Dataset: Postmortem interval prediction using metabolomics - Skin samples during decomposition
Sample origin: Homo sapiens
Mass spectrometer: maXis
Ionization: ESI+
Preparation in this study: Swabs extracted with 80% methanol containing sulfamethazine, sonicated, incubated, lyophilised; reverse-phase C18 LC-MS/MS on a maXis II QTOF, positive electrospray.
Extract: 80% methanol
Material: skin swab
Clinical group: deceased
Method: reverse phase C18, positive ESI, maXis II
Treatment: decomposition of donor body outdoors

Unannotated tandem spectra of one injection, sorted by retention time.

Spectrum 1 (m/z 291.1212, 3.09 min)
main peaks, >15% | 291.1226
other peaks, <15% | 105.0749 121.1009 129.1023 137.0416 140.0548 163.0770 168.1100 182.0937 244.1141 245.0875 247.0680 251.1031 257.0738 272.1267 273.1772 274.1663 289.2155

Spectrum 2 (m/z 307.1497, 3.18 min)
main peaks, >15% | 307.1524
other peaks, <15% | 139.1188 159.0774 171.0083 183.1008 183.1354 188.1484 202.0413 287.1674 288.1411 288.1892 289.1105 289.1399 289.1729 305.1423 305.1752 305.2148 305.2481

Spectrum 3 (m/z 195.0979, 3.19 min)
main peaks, >15% | 144.0400 159.1113 167.0731 171.0287 177.0908 195.1018
other peaks, <15% | 95.0813 125.0480

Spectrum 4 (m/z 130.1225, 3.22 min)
main peaks, >15% | 130.1231
other peaks, <15% | 85.0813 120.0262

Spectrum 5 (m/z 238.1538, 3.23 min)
main peaks, >15% | 238.1522
other peaks, <15% | 114.0680 128.0809 137.0784 139.0316 139.1205 145.0902 155.1147 163.0680 170.0611 171.0613 189.1200 191.1054 215.0574 219.1293 221.0687 221.1154 236.1686

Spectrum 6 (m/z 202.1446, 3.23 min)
main peaks, >15% | 118.0847 132.1032 157.1298 183.0774 184.1277 184.1728 202.1413
other peaks, <15% | 126.0503 156.1354 156.1672 165.0866 169.0815 173.0885 183.1198 184.0368 184.1025

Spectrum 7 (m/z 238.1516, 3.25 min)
main peaks, >15% | 238.1528
other peaks, <15% | 114.0493 123.0467 133.0975 145.1077 161.0241 161.0951 163.0600 163.0790 164.0381 179.0739 185.1005 201.0906 202.0781 206.1220 207.0521 209.0942 229.0459

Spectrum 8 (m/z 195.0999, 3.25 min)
main peaks, >15% | 195.0990
other peaks, <15% | 91.0534 121.1025 123.0074 125.0631 135.0865 136.0739 143.1102 149.1008 153.0848 163.0357 177.0434 177.1259 177.1693 177.2033 177.8430 181.0002

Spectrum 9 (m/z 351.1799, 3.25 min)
main peaks, >15% | 349.1620 349.2075 351.1775
other peaks, <15% | 122.0994 149.0267 192.1147 195.0599 205.0095 205.9730 249.1121 287.1899 290.1440 291.1060 291.1542 333.1673 335.1142 336.2570 349.2442

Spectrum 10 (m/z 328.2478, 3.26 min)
main peaks, >15% | 252.1967 270.1940 311.2001 326.2026 328.2516
other peaks, <15% | 149.1003 158.1509 184.1340 207.0554 215.1280 221.1396 225.1456 268.2271 282.1717 295.1414 309.1884 310.2286 312.2590

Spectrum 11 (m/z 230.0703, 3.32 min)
main peaks, >15% | 105.0334 149.0433 149.0644 150.0696 150.0938 160.9986 163.0260 178.9907 196.9863 197.0106 212.0454 212.1024 213.0878 214.9778 215.0184 217.0222 228.2066 230.0694

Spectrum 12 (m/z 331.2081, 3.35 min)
main peaks, >15% | 149.0588
other peaks, <15% | 105.0334 107.0402 107.0802 141.0932 144.1040 149.0097 150.0568 211.1331 244.1036 253.1217 253.2026 284.1975 289.0909 311.2385 312.2510 313.2499 315.1081

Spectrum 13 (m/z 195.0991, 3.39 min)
main peaks, >15% | 195.0984
other peaks, <15% | 83.0504 95.0848 109.0924 135.0924 143.1081 159.1197 160.0767 161.0966 167.0001 170.9659 172.9776 176.1227 177.0617 178.9613 179.1044

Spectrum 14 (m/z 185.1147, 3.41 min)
main peaks, >15% | 185.1140
other peaks, <15% | 99.0833 111.1222 125.0917 139.1226 140.0726 140.0906 140.1118 143.1138 157.1246 161.0402 163.0358 163.1163 167.1037 181.0328 181.1188

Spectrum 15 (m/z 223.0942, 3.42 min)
main peaks, >15% | 125.0960 177.1372 181.1210 220.0978 223.0931
other peaks, <15% | 97.0573 137.0999 138.0854 149.0987 165.0885 181.0264 183.0364 185.0453 188.0936 194.1374 205.1337 206.1324 207.1272

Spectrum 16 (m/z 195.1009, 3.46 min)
main peaks, >15% | 97.1102 137.0877 146.0507 153.0891 159.1143 167.0851 167.1402 177.0948 177.1306 178.1073 178.2005 179.0865 185.0966

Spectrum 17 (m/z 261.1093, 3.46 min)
main peaks, >15% | 261.1098
other peaks, <15% | 97.0628 120.0820 162.1052 167.0651 170.1132 174.1181 184.0736 188.1362 203.0555 203.0716 221.0711 225.1453 233.1677 240.9801 242.1694 243.1132 245.1048

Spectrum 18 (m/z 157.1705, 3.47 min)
main peaks, >15% | 157.1692
other peaks, <15% | 97.0997 99.0769

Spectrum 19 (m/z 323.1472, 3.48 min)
main peaks, >15% | 323.1456
other peaks, <15% | 115.0760 121.0794 171.1077 173.0292 192.0957 249.1551 258.1565 265.2674 275.1002 288.1871 305.1610 306.1436 306.2131 307.1992 321.1406 321.1719 321.2197

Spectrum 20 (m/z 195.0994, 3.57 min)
main peaks, >15% | 195.0992
other peaks, <15% | 93.0706 135.0630 137.0891 139.1159 159.1153 160.1171 160.1852 177.1061 177.1254 178.1275 179.1076

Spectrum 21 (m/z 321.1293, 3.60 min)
main peaks, >15% | 304.1821 321.1313
other peaks, <15% | 122.1024 123.0408 183.0988 203.1231 220.1188 220.1385 232.0375 238.1660 259.1597 260.1395 281.0915 285.1837 302.1826 305.1773 319.1580 319.2071

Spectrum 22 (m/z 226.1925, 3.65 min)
main peaks, >15% | 99.0875 149.0629 179.1145 180.1238 180.1510 207.1665 209.1511 211.1039 226.1928
other peaks, <15% | 109.0652 111.0701 127.1125 179.0785 182.1524 183.1039 185.1004 191.1288 207.1155

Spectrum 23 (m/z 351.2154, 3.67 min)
main peaks, >15% | 124.0607 133.1006 149.0575 173.1319 187.0377 201.0667 208.1658 213.1199 216.0881 300.9915 305.1682 315.1768 332.2230 333.1213 335.2045 349.1708 349.2009 349.2365

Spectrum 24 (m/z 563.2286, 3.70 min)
main peaks, >15% | 249.1077 337.1038 338.1043
other peaks, <15% | 233.0810 249.1480 250.1170 260.1064 300.2168 336.1944 337.1906 339.0864 352.1761 353.1692 365.0993 365.1296 561.2711 561.3121 563.2354

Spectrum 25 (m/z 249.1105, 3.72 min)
main peaks, >15% | 249.1130
other peaks, <15% | 94.0651 105.0725 109.1025 113.0489 113.0576 135.1216 164.9702 171.0283 178.9980 192.0931 193.1006 204.1024 205.1355 213.9148 231.1546 233.0447 247.0405

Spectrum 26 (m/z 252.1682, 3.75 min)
main peaks, >15% | 86.1024 166.1051 195.0975 205.0354 235.1519 247.0884 252.1690
other peaks, <15% | 138.0899 181.1591 191.0758 193.0867 215.0344 217.1505 229.0781 233.1060 234.0986 235.0495 248.0929

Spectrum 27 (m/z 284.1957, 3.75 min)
main peaks, >15% | 95.0869 114.0697 123.1179 247.2368 256.1935 265.1649 265.2177 265.2540 284.1942
other peaks, <15% | 94.0740 127.0090 135.1121 138.0486 193.0909 197.0603 247.0921 264.1632 274.2038

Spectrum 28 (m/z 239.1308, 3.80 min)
main peaks, >15% | 81.0629 105.0312 117.0838 139.1227 149.0661 163.0371 163.0796 196.0447 197.1618 198.0157 203.0604 204.1303 210.1663 220.1618 221.1528 223.1142 223.1722 230.8019

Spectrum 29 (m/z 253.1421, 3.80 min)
main peaks, >15% | 207.1342 253.1446
other peaks, <15% | 100.0688 107.0767 139.0774 160.1147 163.0762 175.9644 183.0039 183.0842 190.1401 208.1296 211.0899 235.1297 235.2063 236.1718 237.1338 251.1235

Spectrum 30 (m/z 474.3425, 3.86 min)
main peaks, >15% | 162.1137 474.3407
other peaks, <15% | 231.1289 233.0756 239.1810 249.1230 261.0996 262.1121 265.1452 267.1564 271.1346 287.0966 288.0991 415.2661 457.2367 472.2011 472.2610 472.3224

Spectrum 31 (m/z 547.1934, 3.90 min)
main peaks, >15% | 337.1053 338.1106
other peaks, <15% | 233.0813 234.0871 335.1792 339.1108 545.2787

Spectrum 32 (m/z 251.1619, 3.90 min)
main peaks, >15% | 91.0582 109.0927 117.0977 148.0709 166.0860 178.1208 191.1029 191.1703 207.0449 209.1570 211.1259 232.1378 233.1087 233.1439 235.1298 235.1955 247.0792 249.1480

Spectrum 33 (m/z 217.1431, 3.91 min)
main peaks, >15% | 217.1393
other peaks, <15% | 90.8861 93.0759 99.0417 105.0168 106.0382 109.0922 127.0535 129.0942 136.8219 141.0635 153.1194 163.0746 163.1266 177.0952 190.0150 197.0144 199.1709

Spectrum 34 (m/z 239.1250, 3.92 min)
main peaks, >15% | 105.0374 109.1027 163.0755 169.1171 239.1231
other peaks, <15% | 106.0194 117.0960 121.1051 133.0297 149.0541 164.0830 177.1335 181.0921 217.0801 220.1476 221.1069 223.1089 223.1686

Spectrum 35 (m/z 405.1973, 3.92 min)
main peaks, >15% | 163.1049 198.1214 217.0999 227.1086 233.0668 234.1004 234.1487 245.1396 269.1396 359.1913 369.2657 385.2333 387.1943 387.2661 403.1962 403.2351 403.2885 405.1996

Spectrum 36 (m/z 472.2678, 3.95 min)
main peaks, >15% | 233.0781 261.1101
other peaks, <15% | 234.0690 234.1465 261.0361 262.1092 309.1447

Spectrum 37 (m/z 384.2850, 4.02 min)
main peaks, >15% | 293.2117 382.2722 384.2833
other peaks, <15% | 119.0888 163.0786 167.0699 167.1415 179.1080 182.1147 223.1391 227.1329 259.2141 266.0786 275.2118 313.0995 368.2097 382.1859 382.2591

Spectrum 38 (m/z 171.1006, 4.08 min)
main peaks, >15% | 97.0982 105.0114 125.0781 125.0933 131.1075 171.0981
other peaks, <15% | 101.0266 153.0955

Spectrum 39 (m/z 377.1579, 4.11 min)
main peaks, >15% | 258.0996 295.0804
other peaks, <15% | 149.0582 160.9899 179.0002 191.0618 197.0149 215.0179 259.1045 260.1007 277.0693 296.0879 313.0982

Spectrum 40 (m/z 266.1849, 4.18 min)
main peaks, >15% | 266.1840
other peaks, <15% | 105.0340 113.0765 114.0670 132.1010 149.1282 165.1370 177.1008 194.0953 208.1733 219.1404 219.1603 220.1555 225.1855 229.1931 236.7918 250.1890 264.1977

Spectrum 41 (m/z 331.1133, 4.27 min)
main peaks, >15% | 149.0615 331.1137
other peaks, <15% | 95.0880 149.0303 167.1092 177.1329 211.1405 257.1894 277.2097 283.1759 284.2255 294.2284 295.2242 311.1852 311.2271 312.2296 329.1795 329.2324

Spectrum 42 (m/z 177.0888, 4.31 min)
main peaks, >15% | 146.0670 177.0853

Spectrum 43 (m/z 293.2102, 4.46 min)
main peaks, >15% | 95.0856 123.0450 151.1048 165.0893 167.1082 177.0894 183.0896 191.1431 205.1506 229.1522 235.1323 246.1508 273.1797 274.1500 275.1687 275.2134 277.2163 291.1945

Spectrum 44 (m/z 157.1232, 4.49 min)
main peaks, >15% | 82.0724 97.0707 98.0675 139.1080 140.1139

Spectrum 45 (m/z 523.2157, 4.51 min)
main peaks, >15% | 521.2813 521.3107 523.2117
other peaks, <15% | 183.1109 201.1276 261.1085 265.1435 281.1571 281.1815 283.0984 294.2124 335.1823 343.1375 403.1788 463.1584 463.1945 520.3062 521.2374

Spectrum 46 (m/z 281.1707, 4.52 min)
main peaks, >15% | 281.1716
other peaks, <15% | 97.1035 99.0462 114.0679 115.0597 115.0811 123.1186 143.1089 161.1130 165.1302 205.1936 226.0976 227.2010 235.0467 235.1469 258.0728 263.2442 279.2298

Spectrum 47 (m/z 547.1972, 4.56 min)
main peaks, >15% | 233.0785 337.1024
other peaks, <15% | 171.1453 204.1262 261.1088 292.0533 307.1600 333.2056 335.2176 338.0883 338.1141 351.1837 371.2697 375.2009 403.2587 505.2531 529.3082 545.2617

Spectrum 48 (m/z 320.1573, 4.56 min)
main peaks, >15% | 109.0859 111.0752 145.0552 182.0938 196.1328 197.1156 202.0780 217.1569 259.0231 260.1338 269.0509 300.1485 302.2524 303.2223 304.1973 304.2262 305.2390 318.2204

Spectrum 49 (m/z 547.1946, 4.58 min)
main peaks, >15% | 337.1042 338.1032
other peaks, <15% | 109.1040 233.0789 234.0913 235.0743 261.1127 277.2094 283.1455 307.1475 307.1841 309.1912 337.2236 338.2352 349.1895 531.3450 545.2873 545.3495

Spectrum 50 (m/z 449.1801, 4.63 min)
main peaks, >15% | 149.0348 229.0707 327.1495 433.2459 447.2503 447.2701 449.1753
other peaks, <15% | 125.0980 150.0604 231.1246 233.0542 237.0770 249.1332 283.1405 305.1841 311.1432 411.2411 447.1700

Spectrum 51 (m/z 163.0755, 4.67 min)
main peaks, >15% | 105.0332 163.0752

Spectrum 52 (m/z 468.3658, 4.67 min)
main peaks, >15% | 245.0776 261.1106 468.3698
other peaks, <15% | 155.1103 168.1322 172.1289 173.1331 195.1065 233.0806 245.1395 261.0750 283.1539 340.2341 434.2447 449.2510 453.2246 466.2418 466.3030

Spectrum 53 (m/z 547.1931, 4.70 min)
main peaks, >15% | 337.1032 338.1085
other peaks, <15% | 97.0686 193.0976 214.1423 225.1059 233.0719 234.0816 261.0662 261.1046 309.1831 335.1749 335.2164 337.1851 337.2331 353.1001 489.2545 508.3270

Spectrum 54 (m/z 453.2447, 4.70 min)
main peaks, >15% | 158.1139 233.0771 298.2083 433.2508 451.2563 451.3073 453.2382
other peaks, <15% | 170.0487 243.0504 294.2404 317.1939 330.9530 351.2321 391.2783 435.2584 437.3263 451.1334 451.1910

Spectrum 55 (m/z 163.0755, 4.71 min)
main peaks, >15% | 105.0354 163.0730
other peaks, <15% | 91.0480 101.0888 105.0699 106.0128 107.0736 121.0243

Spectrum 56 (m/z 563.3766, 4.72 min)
main peaks, >15% | 563.3732
other peaks, <15% | 213.1114 233.0799 261.0885 261.1099 331.1927 335.0989 337.0985 353.0514 353.0903 354.1061 369.1991 374.1844 415.2512 417.2659 560.3885 561.3067 561.3423

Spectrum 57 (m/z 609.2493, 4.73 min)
main peaks, >15% | 337.1046 549.2377 609.2496
other peaks, <15% | 105.0678 157.0928 227.1431 228.1344 265.1392 267.1565 365.1339 368.2116 429.1859 489.2016 549.1647 550.2371 606.3388 606.3810 607.3386

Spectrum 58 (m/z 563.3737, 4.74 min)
main peaks, >15% | 563.3773
other peaks, <15% | 171.1068 227.1378 251.1114 261.1078 319.1602 321.1698 323.1731 335.2109 337.1053 337.1341 351.2031 353.0998 353.2001 355.1792 371.2219 561.2983 561.3514

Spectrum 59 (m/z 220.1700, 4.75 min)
main peaks, >15% | 105.0685 220.1726
other peaks, <15% | 122.0991 124.9078 179.0746

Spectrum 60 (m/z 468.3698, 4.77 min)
main peaks, >15% | 233.0657 261.1116 468.3695
other peaks, <15% | 158.1192 172.1333 219.1372 237.1461 241.0716 245.1413 257.1573 258.1263 261.0768 293.2093 312.2116 326.2295 453.2478 466.2394 466.2787
